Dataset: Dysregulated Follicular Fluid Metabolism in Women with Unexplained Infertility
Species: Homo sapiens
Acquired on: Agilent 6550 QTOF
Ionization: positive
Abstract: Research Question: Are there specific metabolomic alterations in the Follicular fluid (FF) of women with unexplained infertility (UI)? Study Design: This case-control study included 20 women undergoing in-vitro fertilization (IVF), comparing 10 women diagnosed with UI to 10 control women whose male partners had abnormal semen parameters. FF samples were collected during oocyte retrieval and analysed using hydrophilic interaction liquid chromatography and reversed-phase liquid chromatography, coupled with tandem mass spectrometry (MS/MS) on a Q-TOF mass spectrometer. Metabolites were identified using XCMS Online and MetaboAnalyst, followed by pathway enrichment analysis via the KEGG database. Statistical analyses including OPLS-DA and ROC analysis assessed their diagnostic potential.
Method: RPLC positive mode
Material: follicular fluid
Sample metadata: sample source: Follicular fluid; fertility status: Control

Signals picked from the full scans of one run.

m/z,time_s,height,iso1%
350.169,393,1.4e4,-
425.304,393,1.4e4,-
463.246,393,1.2e4,-
495.270,393,1.1e4,-
442.331,393,1.0e4,-
463.296,393,9.2e3,-
104.065,393,8.6e3,-
406.238,393,8.0e3,-
357.187,393,7.4e3,-
573.280,393,6.9e3,-
182.151,393,6.3e3,-
328.078,393,5.3e3,-
352.165,393,5.0e3,-
397.261,393,4.9e3,-
265.139,393,4.9e3,-
122.080,393,4.3e3,-
448.248,393,4.1e3,-
165.052,393,4.0e3,-
351.167,393,3.8e3,-
447.288,396,2.1e4,24
649.360,396,1.5e4,-
647.361,396,1.3e4,-
488.335,396,1.1e4,-
494.268,396,4.3e3,-
313.667,399,3.0e4,30
667.259,399,2.8e4,-
311.192,399,2.7e4,27
646.367,399,2.0e4,-
411.215,399,1.5e4,20
661.242,399,1.2e4,-
509.285,399,6.3e3,-
271.127,402,1.8e4,-
331.126,402,1.2e4,19
586.334,402,5.8e3,-
274.137,402,5.1e3,-
518.306,402,4.9e3,-
256.100,402,3.7e3,-
322.207,402,3.2e3,-
612.349,405,3.0e4,-
235.165,405,2.8e4,15
472.302,405,2.7e4,-
851.387,405,2.6e4,51
754.433,405,2.0e4,37
397.195,405,2.0e4,25
518.345,405,1.9e4,24
149.094,405,1.8e4,-
759.389,405,1.6e4,38
622.356,405,1.3e4,-
485.290,405,1.1e4,-
194.151,405,1.1e4,-
290.264,405,9.4e3,-
706.379,405,8.4e3,-
823.366,405,7.1e3,49
399.320,405,5.8e3,-
239.159,405,5.4e3,-
330.258,405,4.8e3,-
499.157,405,4.7e3,-
431.236,405,3.9e3,-
200.198,405,3.9e3,-
288.247,405,3.8e3,-
489.128,405,3.6e3,-
129.053,405,2.8e3,-
135.078,407,3.7e4,10
286.140,407,3.0e4,-
281.134,407,2.9e4,16
846.431,407,2.1e4,-
295.114,407,1.8e4,17
803.414,407,1.8e4,38
249.181,407,1.6e4,-
117.068,407,1.4e4,-
329.207,407,1.3e4,-
507.271,407,1.3e4,-
532.360,407,1.2e4,-
107.084,407,1.2e4,-
103.053,407,1.1e4,-
133.063,407,8.9e3,-
438.314,407,8.7e3,-
272.254,407,8.4e3,-
530.345,407,8.0e3,-
449.143,407,7.6e3,-
339.244,407,6.2e3,-
539.297,407,5.8e3,-
537.317,407,5.0e3,-
127.036,407,4.8e3,-
203.104,407,4.6e3,-
358.257,407,4.4e3,-
263.125,407,4.4e3,-
227.081,407,4.3e3,-
466.308,407,4.3e3,-
351.209,407,4.1e3,-
249.109,407,4.0e3,-
102.045,407,3.9e3,-
445.301,407,3.7e3,-
441.202,407,3.4e3,-
330.216,407,3.3e3,-
471.125,407,3.2e3,-
303.227,407,2.9e3,-
402.212,407,2.5e3,-
693.387,410,1.4e4,-
690.394,410,1.3e4,-
